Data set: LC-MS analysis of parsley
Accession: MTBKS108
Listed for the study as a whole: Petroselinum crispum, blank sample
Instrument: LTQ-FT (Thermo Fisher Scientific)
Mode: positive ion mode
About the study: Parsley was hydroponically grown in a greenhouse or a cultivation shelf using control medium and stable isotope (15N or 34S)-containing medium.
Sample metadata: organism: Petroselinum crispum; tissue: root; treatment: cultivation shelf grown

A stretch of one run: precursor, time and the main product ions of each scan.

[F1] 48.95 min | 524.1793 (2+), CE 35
[308.094, 8%]; [386.295, 5%]; [408.351, 9%]; [422.334, 5%]; [450.933, 69%]; [459.873, 100%]; [486.736, 17%]; [487.432, 7%]; [515.447, 9%]; [740.335, 8%].

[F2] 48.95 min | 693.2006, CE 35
[271.060, 100%]; [272.182, 21%]; [433.081, 72%]; [434.205, 27%]; [531.237, 12%]; [532.395, 8%].

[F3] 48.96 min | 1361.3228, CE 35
[640.351, 31%]; [830.048, 18%]; [934.512, 100%]; [987.664, 73%]; [1317.852, 13%]; [1343.922, 27%].

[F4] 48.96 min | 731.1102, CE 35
[303.214, 34%]; [445.190, 15%]; [461.134, 40%]; [462.209, 6%]; [467.184, 13%]; [471.548, 10%]; [483.868, 31%]; [490.703, 14%]; [502.869, 5%]; [507.402, 100%]; [519.107, 7%]; [522.093, 6%]; [573.964, 8%]; [581.823, 10%]; [602.422, 34%]; [610.316, 7%]; [611.225, 8%]; [618.254, 16%]; [651.216, 30%]; [663.410, 6%]; [671.646, 7%]; [672.630, 16%]; [680.687, 9%]; [685.722, 13%]; [701.056, 7%]; [713.324, 33%]; [714.319, 25%]; [722.792, 21%].

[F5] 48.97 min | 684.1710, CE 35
[258.156, 5%]; [286.062, 9%]; [287.177, 12%]; [288.190, 5%]; [301.099, 100%]; [302.111, 92%]; [303.152, 83%]; [304.119, 12%]; [435.320, 7%]; [464.096, 5%]; [465.207, 7%]; [507.291, 5%]; [549.266, 14%]; [550.126, 23%]; [551.160, 94%]; [552.177, 27%]; [597.188, 12%].

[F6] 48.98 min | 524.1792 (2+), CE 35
[308.144, 7%]; [408.430, 6%]; [451.024, 58%]; [451.835, 13%]; [460.039, 100%]; [460.870, 11%]; [487.029, 19%]; [515.917, 7%]; [740.298, 5%]; [741.296, 4%].

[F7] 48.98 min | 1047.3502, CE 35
[593.290, 42%]; [771.324, 54%]; [789.333, 12%]; [825.454, 4%]; [882.305, 5%]; [900.322, 100%]; [917.783, 8%]; [918.444, 58%]; [972.506, 5%]; [1029.459, 32%].

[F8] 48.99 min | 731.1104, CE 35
[234.116, 26%]; [303.294, 40%]; [304.153, 15%]; [314.311, 6%]; [347.108, 10%]; [368.112, 13%]; [433.415, 7%]; [441.212, 12%]; [461.485, 17%]; [462.424, 9%]; [489.481, 6%]; [498.498, 14%]; [507.398, 100%]; [508.333, 9%]; [574.007, 6%]; [576.502, 7%]; [597.422, 6%]; [601.358, 8%]; [612.439, 7%]; [643.364, 6%]; [645.358, 6%]; [651.238, 31%]; [672.351, 12%]; [682.060, 13%]; [696.162, 9%]; [700.334, 12%]; [713.357, 38%]; [714.448, 33%].

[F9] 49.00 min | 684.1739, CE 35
[259.030, 4%]; [286.097, 10%]; [287.129, 9%]; [288.136, 9%]; [301.143, 100%]; [302.095, 89%]; [303.131, 76%]; [304.162, 12%]; [435.212, 5%]; [465.213, 6%]; [507.330, 5%]; [549.145, 14%]; [550.343, 39%]; [551.221, 89%]; [552.296, 26%]; [597.294, 9%].

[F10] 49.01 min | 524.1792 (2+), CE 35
[308.169, 7%]; [408.334, 8%]; [441.968, 5%]; [450.966, 59%]; [451.877, 9%]; [459.920, 100%]; [460.827, 11%]; [486.963, 22%]; [515.476, 9%]; [740.311, 7%].

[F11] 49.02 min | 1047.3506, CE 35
[593.284, 39%]; [771.343, 68%]; [789.339, 15%]; [825.399, 6%]; [843.508, 5%]; [882.337, 5%]; [900.337, 100%]; [917.725, 6%]; [918.422, 60%]; [972.514, 5%]; [1029.407, 44%].

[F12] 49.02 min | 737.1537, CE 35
[271.081, 100%]; [489.225, 10%]; [519.238, 68%]; [651.198, 12%].

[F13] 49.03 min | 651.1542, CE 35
[271.104, 95%]; [272.083, 100%]; [273.102, 10%]; [434.104, 6%]; [476.261, 4%]; [519.324, 30%]; [520.250, 88%]; [521.165, 19%]; [566.191, 11%].

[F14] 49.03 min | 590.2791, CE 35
[217.059, 24%]; [234.777, 62%]; [320.190, 5%]; [320.986, 39%]; [338.844, 64%]; [392.744, 6%]; [393.406, 6%]; [396.412, 22%]; [397.278, 5%]; [410.708, 13%]; [461.281, 4%]; [516.844, 9%]; [523.442, 5%]; [525.494, 10%]; [554.820, 9%]; [555.622, 5%]; [571.351, 13%]; [572.773, 100%].

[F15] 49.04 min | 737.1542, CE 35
[271.089, 100%]; [489.223, 6%]; [519.263, 58%]; [651.188, 11%].

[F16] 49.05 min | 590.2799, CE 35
[217.133, 20%]; [234.956, 56%]; [302.966, 6%]; [320.955, 49%]; [338.870, 54%]; [393.053, 7%]; [395.110, 6%]; [396.718, 30%]; [410.918, 17%]; [442.248, 6%]; [508.445, 5%]; [516.331, 7%]; [525.443, 9%]; [554.666, 6%]; [562.358, 4%]; [571.679, 16%]; [572.878, 100%].

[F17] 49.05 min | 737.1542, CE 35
[271.107, 100%]; [272.082, 11%]; [489.203, 7%]; [519.220, 64%]; [520.197, 13%]; [651.215, 13%]; [719.202, 4%].

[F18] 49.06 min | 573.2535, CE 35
[227.134, 12%]; [323.988, 18%]; [335.082, 10%]; [357.340, 15%]; [360.806, 14%]; [393.385, 16%]; [396.279, 29%]; [410.952, 69%]; [414.212, 10%]; [440.078, 10%]; [441.332, 19%]; [444.269, 27%]; [460.450, 14%]; [469.381, 11%]; [485.536, 13%]; [509.156, 10%]; [514.351, 16%]; [515.317, 13%]; [519.927, 11%]; [521.128, 13%]; [526.425, 15%]; [541.645, 11%]; [542.474, 46%]; [545.446, 30%]; [548.495, 17%]; [554.344, 100%]; [555.351, 78%]; [563.938, 32%].

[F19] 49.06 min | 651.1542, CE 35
[271.148, 100%]; [272.097, 87%]; [273.179, 8%]; [434.130, 6%]; [476.324, 4%]; [519.338, 29%]; [520.213, 84%]; [521.262, 18%]; [566.216, 7%].

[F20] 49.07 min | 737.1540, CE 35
[271.143, 100%]; [272.130, 6%]; [489.213, 7%]; [519.179, 63%]; [520.182, 7%]; [651.190, 14%].

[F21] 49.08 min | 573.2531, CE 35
[252.277, 11%]; [303.330, 11%]; [317.020, 10%]; [325.171, 11%]; [362.835, 12%]; [394.055, 9%]; [411.351, 11%]; [415.117, 15%]; [441.107, 8%]; [448.870, 8%]; [449.776, 10%]; [498.356, 10%]; [499.728, 26%]; [503.442, 9%]; [507.744, 32%]; [519.689, 13%]; [523.701, 12%]; [528.567, 9%]; [529.330, 15%]; [530.338, 10%]; [536.544, 13%]; [537.292, 12%]; [551.740, 8%]; [555.113, 100%]; [555.730, 15%]; [558.506, 12%]; [564.018, 42%]; [564.740, 8%].

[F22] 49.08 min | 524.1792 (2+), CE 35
[179.109, 5%]; [308.129, 10%]; [309.203, 4%]; [409.192, 8%]; [422.834, 4%]; [442.520, 8%]; [451.486, 100%]; [452.335, 15%]; [460.176, 91%]; [460.879, 93%]; [487.545, 31%]; [515.698, 6%]; [516.428, 13%]; [740.282, 4%]; [741.292, 7%]; [742.350, 8%].

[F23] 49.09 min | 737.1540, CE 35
[271.091, 100%]; [272.086, 89%]; [273.051, 8%]; [490.206, 11%]; [519.195, 36%]; [520.204, 84%]; [521.152, 17%]; [651.398, 5%]; [652.172, 19%]; [653.182, 5%]; [694.127, 5%]; [720.143, 7%].

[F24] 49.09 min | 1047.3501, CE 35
[593.271, 30%]; [771.247, 62%]; [772.351, 4%]; [789.346, 13%]; [843.388, 4%]; [900.361, 100%]; [901.396, 5%]; [918.329, 68%]; [1029.460, 29%].

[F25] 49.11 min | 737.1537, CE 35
[271.092, 100%]; [272.043, 90%]; [273.181, 7%]; [434.174, 6%]; [490.229, 8%]; [519.242, 34%]; [520.182, 85%]; [521.286, 9%]; [651.312, 5%]; [652.159, 20%]; [653.185, 4%]; [694.151, 4%]; [720.193, 7%].

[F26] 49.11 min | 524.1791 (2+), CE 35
[308.142, 13%]; [309.158, 4%]; [409.283, 5%]; [423.298, 5%]; [442.625, 10%]; [451.139, 38%]; [451.867, 71%]; [460.127, 71%]; [460.843, 100%]; [487.532, 29%]; [488.294, 8%]; [515.724, 6%]; [516.437, 11%]; [740.289, 4%]; [741.299, 7%]; [742.353, 7%].

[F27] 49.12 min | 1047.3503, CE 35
[593.293, 32%]; [771.287, 59%]; [789.343, 11%]; [825.357, 4%]; [843.385, 5%]; [900.378, 100%]; [901.413, 4%]; [918.350, 76%]; [972.436, 5%]; [1029.458, 34%].

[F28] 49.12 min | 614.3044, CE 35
[234.213, 6%]; [309.347, 13%]; [406.393, 8%]; [422.055, 7%]; [424.772, 7%]; [433.841, 9%]; [438.448, 10%]; [460.444, 17%]; [467.239, 28%]; [469.443, 11%]; [485.283, 27%]; [488.168, 7%]; [491.243, 7%]; [521.136, 7%]; [524.529, 7%]; [533.547, 11%]; [544.405, 12%]; [573.167, 7%]; [577.586, 8%]; [580.683, 8%]; [582.253, 18%]; [583.412, 24%]; [587.758, 10%]; [589.851, 8%]; [595.358, 78%]; [596.268, 100%]; [597.263, 23%]; [604.720, 10%].

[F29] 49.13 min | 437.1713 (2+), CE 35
[145.027, 14%]; [274.109, 9%]; [299.112, 6%]; [308.195, 13%]; [320.248, 6%]; [321.336, 4%]; [362.764, 19%]; [363.714, 57%]; [371.873, 100%]; [372.731, 40%]; [390.891, 8%]; [398.733, 20%]; [399.574, 15%]; [405.521, 11%]; [419.237, 7%]; [428.119, 82%]; [453.311, 9%]; [566.339, 5%]; [581.624, 7%]; [582.326, 29%]; [742.338, 5%].

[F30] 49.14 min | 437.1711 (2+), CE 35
[145.053, 13%]; [274.157, 9%]; [298.939, 6%]; [299.707, 5%]; [308.159, 11%]; [320.174, 5%]; [321.165, 5%]; [363.471, 73%]; [371.891, 100%]; [372.768, 29%]; [390.898, 7%]; [398.905, 24%]; [399.860, 12%]; [405.752, 10%]; [419.242, 9%]; [427.670, 15%]; [428.319, 65%]; [453.393, 7%]; [566.346, 6%]; [582.182, 35%].

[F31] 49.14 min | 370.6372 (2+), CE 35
[129.936, 6%]; [145.014, 24%]; [201.101, 5%]; [274.088, 25%]; [275.153, 11%]; [282.651, 9%]; [283.717, 21%]; [285.691, 4%]; [297.190, 6%]; [339.288, 12%]; [352.415, 7%]; [353.354, 5%]; [361.893, 100%]; [362.769, 5%]; [431.120, 8%]; [449.348, 9%]; [466.250, 32%]; [467.274, 41%]; [468.269, 4%]; [611.367, 13%].

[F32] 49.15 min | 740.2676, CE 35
[271.089, 83%]; [272.065, 100%]; [273.112, 55%]; [274.077, 26%]; [433.126, 5%]; [492.336, 7%]; [519.229, 13%]; [520.315, 34%]; [521.386, 53%]; [522.288, 49%]; [525.506, 4%]; [593.311, 13%]; [653.245, 8%]; [654.313, 18%]; [665.418, 5%]; [696.195, 4%]; [722.213, 21%].

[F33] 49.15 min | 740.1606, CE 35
[271.149, 100%]; [272.127, 69%]; [273.113, 56%]; [274.234, 5%]; [433.147, 4%]; [435.202, 5%]; [491.294, 6%]; [519.234, 22%]; [520.232, 34%]; [521.176, 89%]; [522.257, 10%]; [652.396, 6%]; [653.226, 24%]; [695.318, 5%]; [721.287, 7%].

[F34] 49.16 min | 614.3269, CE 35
[303.111, 7%]; [307.292, 8%]; [433.409, 14%]; [436.410, 9%]; [438.665, 6%]; [449.218, 6%]; [467.486, 13%]; [483.374, 8%]; [485.378, 24%]; [486.130, 6%]; [492.052, 9%]; [493.342, 6%]; [514.030, 16%]; [524.189, 8%]; [532.546, 9%]; [540.161, 16%]; [549.483, 11%]; [555.362, 7%]; [558.009, 9%]; [564.391, 6%]; [568.573, 19%]; [569.498, 8%]; [570.471, 9%]; [578.446, 7%]; [582.779, 8%]; [595.391, 39%]; [596.359, 100%]; [597.179, 8%].

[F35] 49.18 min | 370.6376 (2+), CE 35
[129.989, 6%]; [144.973, 30%]; [173.072, 6%]; [179.102, 4%]; [201.029, 7%]; [274.163, 35%]; [275.265, 18%]; [282.740, 14%]; [283.686, 23%]; [284.306, 6%]; [291.179, 6%]; [297.106, 10%]; [330.170, 6%]; [339.264, 17%]; [347.934, 4%]; [352.194, 6%]; [353.016, 11%]; [361.692, 100%]; [362.316, 44%]; [431.161, 12%]; [448.217, 5%]; [449.200, 15%]; [466.239, 35%]; [467.280, 63%]; [468.326, 7%]; [563.990, 6%]; [611.380, 17%]; [612.371, 5%].

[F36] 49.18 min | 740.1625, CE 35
[271.090, 100%]; [272.119, 70%]; [273.136, 44%]; [435.252, 4%]; [490.275, 4%]; [491.233, 7%]; [519.257, 27%]; [520.218, 30%]; [521.185, 76%]; [522.175, 8%]; [652.381, 5%]; [653.244, 24%]; [695.262, 6%]; [721.200, 9%].

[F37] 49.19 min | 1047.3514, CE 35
[593.221, 21%]; [594.286, 27%]; [771.290, 22%]; [772.297, 70%]; [773.366, 7%]; [789.494, 6%]; [790.349, 12%]; [826.458, 5%]; [844.449, 5%]; [900.815, 49%]; [901.438, 100%]; [902.355, 11%]; [918.541, 21%]; [919.403, 79%]; [920.269, 10%]; [973.394, 5%]; [1030.458, 47%].

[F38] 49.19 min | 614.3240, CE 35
[206.971, 5%]; [301.886, 7%]; [308.248, 5%]; [437.338, 8%]; [449.441, 9%]; [453.364, 5%]; [467.402, 18%]; [469.188, 6%]; [485.354, 12%]; [492.433, 9%]; [502.971, 6%]; [514.279, 15%]; [524.602, 6%]; [525.303, 6%]; [534.805, 5%]; [543.477, 15%]; [549.522, 9%]; [550.632, 11%]; [553.144, 7%]; [568.399, 7%]; [571.620, 5%]; [576.812, 11%]; [578.397, 11%]; [587.272, 9%]; [595.277, 37%]; [596.298, 100%]; [597.171, 8%]; [605.923, 5%].

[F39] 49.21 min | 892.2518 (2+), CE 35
[397.193, 16%]; [438.220, 21%]; [470.889, 10%]; [472.387, 10%]; [566.597, 40%]; [567.457, 15%]; [581.358, 45%]; [585.254, 10%]; [619.437, 13%]; [623.385, 11%]; [652.524, 9%]; [727.236, 32%]; [734.750, 10%]; [744.422, 23%]; [745.332, 52%]; [762.322, 21%]; [763.290, 37%]; [775.083, 10%]; [838.413, 14%]; [843.562, 12%]; [857.576, 31%]; [873.831, 39%]; [874.551, 100%]; [876.861, 11%]; [880.494, 16%]; [980.424, 15%]; [1038.858, 25%]; [1164.536, 12%].

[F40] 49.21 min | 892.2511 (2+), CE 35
[566.390, 21%]; [584.385, 9%]; [585.407, 5%]; [597.400, 4%]; [615.465, 7%]; [633.433, 7%]; [634.475, 9%]; [708.446, 4%]; [709.454, 6%]; [726.307, 19%]; [727.421, 5%]; [743.578, 10%]; [744.405, 37%]; [761.651, 11%]; [762.492, 24%]; [814.187, 4%]; [848.074, 7%]; [850.549, 5%]; [851.748, 10%]; [855.072, 5%]; [862.035, 10%]; [873.433, 100%]; [874.534, 33%]; [1047.088, 5%]; [1063.284, 6%]; [1069.697, 6%]; [1122.555, 6%]; [1610.032, 10%].

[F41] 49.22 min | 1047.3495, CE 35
[593.314, 15%]; [594.334, 26%]; [771.400, 21%]; [772.310, 46%]; [773.347, 6%]; [789.456, 4%]; [790.359, 11%]; [900.531, 21%]; [901.411, 100%]; [902.431, 8%]; [918.468, 15%]; [919.368, 63%]; [920.400, 7%]; [973.397, 5%]; [1030.437, 37%]; [1031.524, 4%].

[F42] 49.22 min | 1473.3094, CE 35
[625.245, 39%]; [626.126, 22%]; [772.761, 37%]; [1001.329, 100%]; [1058.572, 71%]; [1345.882, 26%]; [1384.618, 87%]; [1386.654, 69%].

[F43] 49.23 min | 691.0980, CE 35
[206.154, 20%]; [265.075, 100%]; [271.204, 60%]; [284.175, 35%]; [297.148, 67%]; [298.341, 37%]; [306.186, 35%]; [323.124, 34%]; [343.215, 14%]; [504.565, 38%]; [509.320, 21%]; [531.475, 22%]; [543.054, 18%]; [561.424, 50%]; [569.360, 74%]; [575.706, 44%]; [615.057, 19%]; [626.120, 26%]; [633.787, 24%]; [643.172, 22%]; [647.594, 58%]; [659.242, 60%]; [671.750, 30%]; [672.520, 64%]; [673.655, 43%].

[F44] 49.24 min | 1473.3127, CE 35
[617.358, 100%].

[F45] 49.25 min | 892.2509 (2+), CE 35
[271.076, 7%]; [277.567, 13%]; [437.164, 8%]; [547.489, 6%]; [566.304, 46%]; [584.226, 12%]; [585.453, 8%]; [597.302, 9%]; [600.338, 5%]; [616.337, 8%]; [652.252, 8%]; [666.548, 7%]; [726.368, 16%]; [727.651, 6%]; [743.345, 10%]; [744.539, 85%]; [745.447, 8%]; [762.499, 27%]; [830.634, 5%]; [845.649, 6%]; [848.490, 9%]; [855.595, 19%]; [873.328, 100%]; [874.384, 14%]; [877.734, 8%]; [1021.829, 7%]; [1029.213, 8%]; [1108.212, 10%].

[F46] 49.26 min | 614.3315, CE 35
[248.031, 10%]; [328.225, 9%]; [347.136, 8%]; [366.809, 15%]; [374.160, 8%]; [380.676, 8%]; [425.288, 10%]; [426.293, 11%]; [435.221, 10%]; [450.912, 10%]; [466.264, 8%]; [467.404, 24%]; [481.923, 14%]; [484.583, 17%]; [485.238, 15%]; [511.468, 8%]; [514.254, 50%]; [524.591, 8%]; [525.308, 16%]; [526.346, 8%]; [539.571, 8%]; [540.769, 22%]; [544.257, 10%]; [552.493, 14%]; [579.422, 13%]; [595.439, 96%]; [596.331, 100%]; [604.968, 28%].

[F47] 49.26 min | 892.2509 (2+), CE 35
[338.267, 7%]; [355.251, 10%]; [471.282, 12%]; [476.431, 8%]; [555.362, 6%]; [566.168, 9%]; [567.276, 30%]; [580.937, 10%]; [581.541, 18%]; [585.273, 8%]; [615.165, 6%]; [616.415, 11%]; [697.516, 13%]; [727.203, 22%]; [730.828, 7%]; [745.105, 36%]; [748.458, 6%]; [769.164, 12%]; [788.995, 12%]; [796.199, 9%]; [802.451, 6%]; [806.752, 14%]; [828.424, 6%]; [842.851, 16%]; [845.560, 6%]; [862.581, 14%]; [874.494, 100%]; [1422.950, 14%].

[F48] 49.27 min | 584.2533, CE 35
[189.044, 5%]; [231.016, 67%]; [248.957, 52%]; [261.043, 6%]; [266.836, 4%]; [273.012, 17%]; [303.044, 20%]; [320.925, 11%]; [355.117, 4%]; [371.000, 11%]; [372.972, 15%]; [388.994, 89%]; [405.490, 5%]; [406.411, 37%]; [407.163, 100%]; [424.792, 100%]; [437.304, 14%]; [454.028, 4%]; [455.307, 8%]; [509.476, 5%]; [530.680, 5%]; [540.370, 5%]; [549.084, 7%]; [565.398, 17%]; [566.297, 26%].

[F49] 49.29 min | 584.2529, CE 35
[230.946, 57%]; [242.846, 4%]; [249.139, 47%]; [261.197, 4%]; [271.771, 4%]; [273.254, 6%]; [285.112, 5%]; [302.982, 17%]; [320.991, 7%]; [372.790, 15%]; [389.062, 69%]; [406.924, 90%]; [423.846, 6%]; [424.818, 100%]; [454.374, 9%]; [460.688, 5%]; [481.444, 4%]; [496.982, 4%]; [509.822, 5%]; [520.101, 6%]; [538.058, 6%]; [548.624, 5%]; [565.404, 15%]; [566.400, 12%].

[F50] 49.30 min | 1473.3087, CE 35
[663.274, 18%]; [793.121, 87%]; [1257.070, 29%]; [1309.646, 81%]; [1340.359, 100%]; [1429.543, 46%]; [1455.724, 37%].

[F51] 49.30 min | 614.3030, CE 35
[307.368, 6%]; [316.895, 5%]; [371.201, 5%]; [424.932, 9%]; [437.402, 8%]; [438.390, 6%]; [439.299, 7%]; [449.384, 10%]; [467.326, 22%]; [485.178, 25%]; [495.396, 8%]; [514.182, 7%]; [517.509, 8%]; [545.263, 10%]; [548.685, 6%]; [549.870, 9%]; [551.590, 6%]; [554.435, 8%]; [565.471, 6%]; [569.107, 8%]; [570.240, 8%]; [578.515, 17%]; [582.246, 6%]; [592.149, 10%]; [595.307, 42%]; [596.273, 100%]; [597.141, 20%]; [605.233, 5%].
